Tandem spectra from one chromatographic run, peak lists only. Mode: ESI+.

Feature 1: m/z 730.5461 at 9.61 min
{"ions": [[383.323,4],[384.327,17],[385.329,10],[385.347,6],[386.326,4],[401.355,15],[401.366,6],[402.352,6],[413.360,10],[414.394,5],[429.378,7],[429.395,8],[550.470,9],[550.498,4],[568.476,15],[665.595,5],[667.607,27],[667.640,7],[676.568,5],[685.625,12],[685.649,5],[694.515,6],[694.637,100],[694.675,6],[695.631,13],[712.592,6],[712.640,9],[730.551,39]]}

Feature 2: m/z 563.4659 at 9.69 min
{"ions": [[69.073,11],[71.088,8],[81.072,16],[91.057,9],[95.085,7],[105.067,21],[109.097,5],[109.104,7],[121.101,17],[129.050,5],[135.119,5],[151.084,11],[173.077,22],[174.081,12],[189.172,12],[249.227,7],[282.274,49],[282.299,15],[311.257,12],[363.267,9],[374.189,17],[471.416,15],[471.440,15],[489.427,87],[527.439,47],[545.461,100],[545.495,8],[546.268,74]]}

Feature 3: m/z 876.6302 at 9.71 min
{"ions": [[81.072,6],[121.101,8],[135.119,12],[195.033,26],[411.299,7],[579.504,37],[599.493,38],[646.596,9],[646.630,100],[646.663,17],[678.601,45],[681.616,9],[682.641,40],[682.672,27],[696.584,27],[714.610,46],[714.648,18],[741.523,19],[816.541,29],[823.589,39],[841.659,40],[859.619,30],[876.638,41]]}

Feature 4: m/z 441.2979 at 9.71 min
{"ions": [[81.068,5],[109.101,11],[133.102,9],[424.326,16],[441.304,100]]}

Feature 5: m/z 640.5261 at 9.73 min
{"ions": [[83.086,6],[109.101,13],[123.121,10],[133.082,8],[133.092,13],[159.116,9],[163.146,9],[177.112,6],[183.129,13],[293.208,8],[293.219,12],[313.271,10],[365.310,31],[366.221,9],[383.222,14],[407.372,24],[411.367,19],[579.469,6],[587.464,23],[604.474,23],[605.417,6],[605.483,83],[605.508,9],[622.473,17],[623.419,6],[623.488,12],[623.527,23],[640.520,100]]}

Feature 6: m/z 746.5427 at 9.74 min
{"ions": [[105.072,3],[117.072,2],[355.300,7],[367.301,5],[384.327,61],[401.351,38],[566.474,5],[584.489,13],[665.596,100],[683.603,21],[693.615,2],[693.643,3],[701.617,68]]}

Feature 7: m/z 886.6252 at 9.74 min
{"ions": [[289.177,10],[307.201,7],[355.290,8],[384.327,45],[393.287,14],[393.322,6],[401.323,6],[401.338,12],[401.355,12],[405.260,12],[412.344,8],[423.270,6],[441.272,22],[473.360,11],[491.377,26],[665.589,8],[665.637,8],[761.546,11],[779.543,14],[815.529,13],[815.559,51],[815.611,8],[833.578,86],[833.629,17],[833.681,17],[851.589,24],[868.640,14],[886.634,100]]}

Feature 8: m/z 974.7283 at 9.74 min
{"ions": [[125.098,10],[243.214,20],[267.201,12],[329.256,50],[347.256,29],[393.301,14],[557.414,22],[711.515,15],[725.556,10],[725.579,10],[737.514,12],[737.548,10],[737.691,30],[755.538,30],[755.563,18],[755.691,55],[815.650,16],[859.656,75],[859.690,37],[877.695,100],[885.652,22],[903.665,25],[920.672,17],[921.652,75],[921.710,17],[939.608,34],[939.680,11],[974.742,26]]}

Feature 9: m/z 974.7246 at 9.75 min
{"ions": [[203.184,9],[257.178,10],[317.190,11],[329.247,32],[345.325,21],[347.263,27],[386.328,9],[397.294,13],[557.425,15],[589.530,31],[637.431,12],[704.620,100],[704.640,45],[704.665,30],[711.564,30],[737.530,17],[859.632,14],[859.685,54],[859.710,14],[877.668,60],[877.715,43],[877.737,10],[885.674,10],[903.662,15],[903.695,44],[921.716,10],[939.667,20],[974.733,30]]}

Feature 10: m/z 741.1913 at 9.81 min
{"ions": [[119.084,3],[135.118,2],[281.050,12],[312.328,100],[326.958,6],[341.019,5],[355.065,3],[411.355,8],[412.367,7],[429.105,4],[429.371,83],[430.376,87],[503.126,3],[645.618,7],[664.626,5],[681.670,4],[682.657,3],[723.587,2]]}

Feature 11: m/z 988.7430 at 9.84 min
{"ions": [[301.255,13],[329.238,25],[347.253,22],[423.364,22],[533.419,12],[589.446,24],[615.501,32],[633.515,18],[651.454,20],[651.484,18],[677.483,13],[677.513,17],[693.556,33],[693.579,15],[725.550,37],[725.583,15],[751.534,21],[755.647,20],[755.690,31],[769.556,20],[773.678,30],[873.694,29],[873.716,19],[891.699,52],[917.679,33],[935.683,100],[953.714,17],[971.703,13]]}

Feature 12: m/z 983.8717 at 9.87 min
{"ions": [[384.328,13],[401.353,17],[646.440,5],[665.597,77],[666.606,3],[683.589,4],[683.625,6],[744.592,3],[947.859,11],[947.893,2],[965.854,20],[965.896,13],[983.868,100]]}

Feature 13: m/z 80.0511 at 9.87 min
{"ions": [[50.017,7],[51.025,13],[53.040,34],[78.034,13],[80.050,100]]}

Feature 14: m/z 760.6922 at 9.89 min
{"ions": [[355.297,5],[384.327,40],[401.354,34],[601.529,2],[665.599,100],[683.605,19],[683.650,2],[701.621,58],[760.690,12]]}

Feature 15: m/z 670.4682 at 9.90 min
{"ions": [[79.055,4],[95.087,2],[119.086,62],[129.054,2],[135.079,3],[159.120,3],[175.147,2],[199.109,3],[261.221,2],[263.239,6],[305.220,3],[339.299,3],[353.255,3],[355.294,5],[385.296,4],[495.394,2],[519.355,2],[535.414,7],[592.481,5],[603.430,3],[617.483,3],[617.521,12],[634.572,3],[635.423,4],[635.546,5],[653.437,100],[653.509,4],[670.471,18]]}

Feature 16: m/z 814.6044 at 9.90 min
{"ions": [[74.097,2],[83.087,2],[114.128,4],[119.089,6],[125.094,3],[125.102,2],[135.081,3],[149.097,8],[177.124,4],[289.221,3],[291.175,6],[293.211,17],[301.224,16],[335.264,5],[339.290,5],[375.294,5],[425.305,4],[447.311,6],[461.328,100],[479.346,15],[535.478,4],[701.612,9],[711.537,26],[729.541,39],[747.543,71],[748.537,2],[761.551,2],[779.562,11]]}

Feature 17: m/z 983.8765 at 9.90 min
{"ions": [[384.323,12],[401.354,20],[647.594,2],[665.545,2],[665.559,2],[665.597,74],[683.604,14],[803.592,2],[947.824,3],[947.862,2],[947.882,2],[965.841,31],[965.893,3],[965.934,3],[966.865,3],[983.864,100]]}

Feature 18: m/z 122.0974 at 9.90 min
{"ions": [[41.041,4],[42.036,1],[50.018,1],[51.024,3],[53.040,10],[55.055,1],[65.040,6],[66.045,2],[67.045,2],[77.039,35],[78.036,4],[79.054,38],[80.049,6],[81.070,4],[89.040,1],[91.055,1],[92.050,3],[93.056,2],[94.063,1],[103.053,1],[104.046,1],[105.059,2],[106.064,37],[107.072,19],[120.079,12],[122.095,100]]}

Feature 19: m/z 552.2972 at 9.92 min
{"ions": [[105.070,24],[107.048,47],[117.089,20],[121.065,39],[131.046,10],[133.065,72],[145.067,39],[147.083,21],[159.082,23],[163.076,100],[171.081,16],[175.076,11],[177.093,31],[181.091,17],[189.093,16],[201.087,10],[205.125,10],[249.088,11],[251.110,15],[277.119,11],[289.129,14],[325.145,18],[499.429,11],[517.278,11],[517.484,15],[534.489,17],[535.266,16],[552.305,51]]}

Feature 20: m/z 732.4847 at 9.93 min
{"ions": [[80.051,34],[119.086,31],[265.266,12],[384.320,39],[401.362,79],[415.365,12],[415.388,12],[423.360,43],[511.422,13],[533.387,13],[534.496,17],[534.520,13],[552.495,53],[653.433,44],[665.560,12],[665.589,47],[665.616,100],[669.625,86],[679.612,35],[683.649,30],[696.657,15],[697.570,25],[701.616,80],[714.540,76],[714.574,20],[714.591,25],[715.548,15],[732.481,67]]}

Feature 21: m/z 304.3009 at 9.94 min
{"ions": [[58.066,5],[65.042,6],[91.054,61],[94.063,2],[212.235,19],[220.164,9],[262.218,3],[304.300,100]]}

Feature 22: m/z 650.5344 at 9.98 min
{"ions": [[69.072,3],[80.051,6],[81.069,3],[93.071,3],[105.069,2],[119.086,2],[120.086,2],[121.102,2],[137.135,4],[147.114,4],[149.128,4],[173.126,3],[189.164,3],[203.180,3],[268.266,5],[269.229,11],[286.329,4],[287.235,6],[311.259,47],[361.262,5],[361.282,2],[427.358,9],[597.476,19],[597.509,8],[615.482,72],[632.514,10],[632.570,10],[650.526,100]]}

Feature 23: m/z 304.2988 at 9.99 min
{"ions": [[58.068,17],[65.039,4],[91.055,86],[94.065,3],[212.231,33],[220.168,7],[304.297,100]]}

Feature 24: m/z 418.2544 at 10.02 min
{"ions": [[46.069,31],[55.063,4],[83.047,8],[83.052,3],[101.065,17],[111.044,50],[129.058,23],[147.067,18],[183.104,23],[201.110,100],[329.162,39],[401.206,49],[401.227,43]]}

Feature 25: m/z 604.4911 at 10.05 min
{"ions": [[71.089,4],[80.051,4],[87.046,10],[109.099,5],[121.061,10],[151.150,4],[163.076,13],[177.126,83],[204.088,5],[207.102,74],[219.132,5],[239.168,5],[263.165,100],[291.196,8],[305.183,8],[346.255,4],[352.263,4],[381.341,7],[381.363,9],[383.374,7],[475.237,25],[475.415,10],[551.497,21],[568.523,11],[569.445,8],[569.473,6],[586.436,9],[586.473,11]]}

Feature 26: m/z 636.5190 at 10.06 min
{"ions": [[80.051,12],[135.120,6],[149.138,6],[159.120,11],[163.145,4],[171.104,11],[177.130,18],[255.211,11],[334.251,18],[352.260,13],[395.366,100],[413.381,46],[600.452,17],[609.322,25],[609.456,41],[618.434,4],[618.449,13],[618.468,21]]}

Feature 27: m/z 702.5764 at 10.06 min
{"ions": [[105.071,3],[131.085,2],[355.303,4],[356.305,4],[358.309,13],[375.335,6],[384.325,18],[385.331,32],[386.341,9],[401.354,23],[402.357,23],[403.367,3],[639.583,33],[657.591,12],[666.601,100],[667.612,23],[684.610,20],[685.619,7]]}

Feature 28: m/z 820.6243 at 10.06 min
{"ions": [[105.072,18],[118.077,6],[131.090,10],[145.100,8],[160.125,7],[173.137,8],[257.198,7],[355.307,16],[356.306,26],[358.312,69],[358.340,8],[367.290,20],[368.298,8],[384.331,84],[385.331,100],[386.337,41],[386.354,17],[395.176,20],[396.194,12],[401.353,23],[402.367,29],[511.381,10],[521.369,10],[631.476,33],[639.583,15],[666.594,70],[767.650,12],[820.613,29]]}

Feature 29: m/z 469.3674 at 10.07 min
{"ions": [[83.084,8],[98.987,17],[165.086,33],[171.005,33],[329.177,100]]}

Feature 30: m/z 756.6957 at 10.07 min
{"ions": [[74.098,8],[100.111,14],[105.073,5],[145.104,5],[337.301,7],[358.311,23],[375.334,19],[381.348,7],[382.395,5],[384.322,31],[384.346,7],[397.371,5],[401.342,14],[401.357,5],[409.331,5],[412.362,5],[639.577,100],[647.630,7],[657.579,24],[657.605,43],[665.594,22],[683.607,9],[703.606,7],[721.551,17],[721.593,12],[738.551,19],[739.587,7],[756.707,33]]}

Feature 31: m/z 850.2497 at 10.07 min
{"ions": [[73.048,3],[147.067,4],[149.044,3],[207.033,2],[221.083,4],[223.063,11],[266.999,17],[281.052,24],[297.082,9],[341.018,19],[341.039,5],[355.072,100],[356.063,2],[371.099,57],[415.040,6],[429.087,39],[445.119,34],[463.134,5],[503.099,9],[519.135,14],[577.113,5],[815.216,10],[815.631,2],[833.548,3],[833.579,7],[850.256,20]]}

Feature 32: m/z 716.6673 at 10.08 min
{"ions": [[105.071,3],[355.293,2],[358.312,27],[375.339,14],[384.325,17],[401.334,6],[401.356,11],[639.583,100],[657.592,34],[662.630,3],[663.592,4],[679.575,66],[679.623,5],[680.595,3],[680.608,3],[681.593,3],[699.599,4]]}

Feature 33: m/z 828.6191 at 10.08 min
{"ions": [[107.087,1],[125.096,4],[149.091,1],[173.134,2],[219.174,1],[225.162,2],[301.216,6],[319.222,2],[349.234,2],[358.296,4],[358.319,7],[384.332,5],[407.307,6],[425.298,3],[443.312,7],[443.331,2],[461.328,58],[479.340,3],[535.404,4],[648.560,2],[725.537,6],[743.548,20],[761.545,18],[761.621,4],[828.621,100]]}

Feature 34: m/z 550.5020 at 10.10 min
{"ions": [[45.039,1],[57.072,3],[89.060,12],[109.104,2],[133.084,10],[161.126,2],[201.159,2],[221.139,8],[239.150,3],[393.324,28],[550.506,100]]}

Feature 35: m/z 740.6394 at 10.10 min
{"ions": [[95.086,3],[100.115,5],[319.298,6],[333.275,4],[381.367,6],[381.386,19],[643.603,4],[645.628,100],[663.597,4],[663.620,16],[663.650,16],[681.646,86],[704.622,7],[705.473,4],[705.603,18],[723.620,13]]}

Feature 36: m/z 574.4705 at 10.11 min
{"ions": [[60.046,5],[83.089,3],[93.074,5],[97.102,3],[100.113,2],[111.082,4],[134.095,10],[136.072,2],[154.087,14],[172.096,9],[190.117,12],[268.266,9],[297.266,3],[520.417,18],[538.438,24],[539.464,20],[539.492,8],[556.436,55],[556.457,67],[574.467,100]]}

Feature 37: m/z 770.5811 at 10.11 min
{"ions": [[88.114,5],[95.083,6],[274.256,5],[275.231,5],[280.266,36],[292.254,8],[292.270,6],[311.283,8],[381.335,6],[401.347,9],[411.357,27],[423.354,7],[423.383,7],[441.349,9],[542.499,9],[554.489,28],[572.498,100],[590.496,5],[590.518,47],[590.569,5],[665.616,6],[681.628,12],[685.641,12],[734.529,9],[752.524,15],[752.557,9],[752.589,12],[753.544,6]]}

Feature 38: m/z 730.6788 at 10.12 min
{"ions": [[74.099,6],[105.070,4],[131.087,4],[355.309,6],[367.291,3],[384.326,34],[385.331,11],[386.329,8],[386.347,14],[401.353,17],[403.369,13],[413.372,6],[568.509,3],[639.609,10],[657.598,5],[665.587,5],[666.599,14],[667.612,100],[683.620,3],[684.633,3],[685.614,33],[694.638,26],[694.677,3],[695.556,8],[695.623,5],[695.672,7],[712.583,3],[712.653,12]]}

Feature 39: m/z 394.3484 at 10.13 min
{"ions": [[93.054,4],[134.094,100],[322.252,6],[323.256,50],[377.257,37]]}

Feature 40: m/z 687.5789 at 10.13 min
{"ions": [[97.105,5],[105.070,14],[159.119,10],[203.184,9],[294.294,9],[303.232,9],[321.247,14],[357.068,7],[359.324,7],[385.314,10],[385.348,8],[386.339,23],[387.339,27],[388.334,8],[388.352,10],[403.369,23],[404.378,10],[579.519,37],[597.522,54],[615.541,42],[633.547,7],[651.571,33],[651.615,10],[669.506,42],[669.571,44],[669.615,100],[670.610,17],[670.628,30]]}

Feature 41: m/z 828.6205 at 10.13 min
{"ions": [[125.098,3],[149.093,2],[209.161,2],[247.173,2],[263.161,1],[265.186,6],[269.214,1],[301.235,1],[313.235,1],[319.229,3],[407.314,5],[425.318,2],[443.315,7],[461.327,52],[479.330,5],[491.329,2],[535.381,1],[707.539,2],[711.542,2],[725.519,1],[725.543,3],[743.538,9],[743.562,7],[752.661,1],[761.526,4],[761.555,16],[762.565,1],[828.618,100]]}

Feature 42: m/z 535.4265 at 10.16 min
{"ions": [[71.084,4],[94.066,5],[120.093,2],[136.113,8],[147.065,4],[173.080,6],[219.136,2],[221.081,2],[248.200,71],[257.128,3],[281.052,17],[290.247,65],[297.188,3],[314.281,4],[326.969,11],[332.291,100],[339.234,14],[341.022,7],[363.175,8],[381.291,8],[415.027,8],[493.382,2],[499.490,4],[518.235,3],[535.428,72]]}

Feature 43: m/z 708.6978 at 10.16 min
{"ions": [[86.096,3],[100.112,6],[107.087,2],[231.168,3],[364.353,5],[364.370,3],[381.384,46],[411.360,2],[437.367,2],[536.496,5],[627.610,3],[645.628,100],[663.464,7],[663.634,75],[690.570,5],[705.585,24],[705.610,7],[705.624,10],[708.691,2]]}

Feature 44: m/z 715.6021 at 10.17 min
{"ions": [[331.263,20],[355.311,15],[384.327,32],[385.344,24],[387.353,24],[398.348,19],[402.348,54],[407.360,15],[607.531,46],[618.472,13],[625.564,71],[639.595,17],[643.557,14],[643.580,27],[661.587,57],[662.549,24],[666.616,45],[670.620,21],[679.546,14],[679.603,100],[680.531,26],[684.590,16],[684.619,21],[697.592,32],[697.606,14],[697.623,18],[697.650,43],[698.658,21]]}

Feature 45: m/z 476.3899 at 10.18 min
{"ions": [[80.051,100],[109.103,3],[121.065,20],[161.099,2],[179.180,4],[201.133,2],[257.195,2],[347.187,3],[397.347,22]]}

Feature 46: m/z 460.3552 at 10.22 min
{"ions": [[121.066,2],[255.154,9],[297.207,3],[339.246,12],[381.291,28],[419.331,100]]}

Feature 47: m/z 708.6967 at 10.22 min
{"ions": [[100.111,9],[159.126,6],[236.151,19],[381.394,39],[472.358,42],[627.611,17],[645.603,36],[645.638,100],[663.647,99],[672.559,9],[690.633,13]]}

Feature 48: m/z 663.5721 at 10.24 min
{"ions": [[100.113,5],[117.141,3],[364.356,11],[381.383,51],[551.317,3],[607.371,3],[607.422,2],[645.632,100]]}

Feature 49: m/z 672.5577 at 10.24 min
{"ions": [[105.071,12],[165.092,40],[217.114,7],[372.328,35],[373.331,29],[381.362,11],[384.324,16],[390.364,20],[401.361,16],[429.368,20],[582.518,22],[582.544,12],[600.542,6],[609.485,72],[609.514,11],[618.587,44],[619.540,11],[636.594,29],[636.618,9],[637.513,17],[637.602,17],[645.614,6],[654.572,10],[654.599,100],[654.624,64],[655.440,9],[655.512,17],[672.557,9]]}

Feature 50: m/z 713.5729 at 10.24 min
{"ions": [[105.073,22],[107.051,11],[119.085,6],[280.229,12],[384.316,14],[384.343,29],[401.349,51],[414.373,100],[677.584,9],[678.585,28],[682.658,38],[695.557,19],[695.641,87],[695.671,29],[713.573,58]]}

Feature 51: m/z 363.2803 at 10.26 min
{"ions": [[77.040,5],[94.064,9],[131.072,4],[134.096,10],[136.113,4],[144.082,14],[146.096,27],[155.067,11],[156.071,23],[170.097,24],[171.103,6],[173.082,10],[174.083,7],[176.143,15],[186.128,100],[188.150,13],[346.158,14]]}

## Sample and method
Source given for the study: unidentified soil organisms
Mass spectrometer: TripleTOF 5600
Method: positive mode, TripleTOF 5600
Material: soil
Project: Nitrogen deposition soil samples
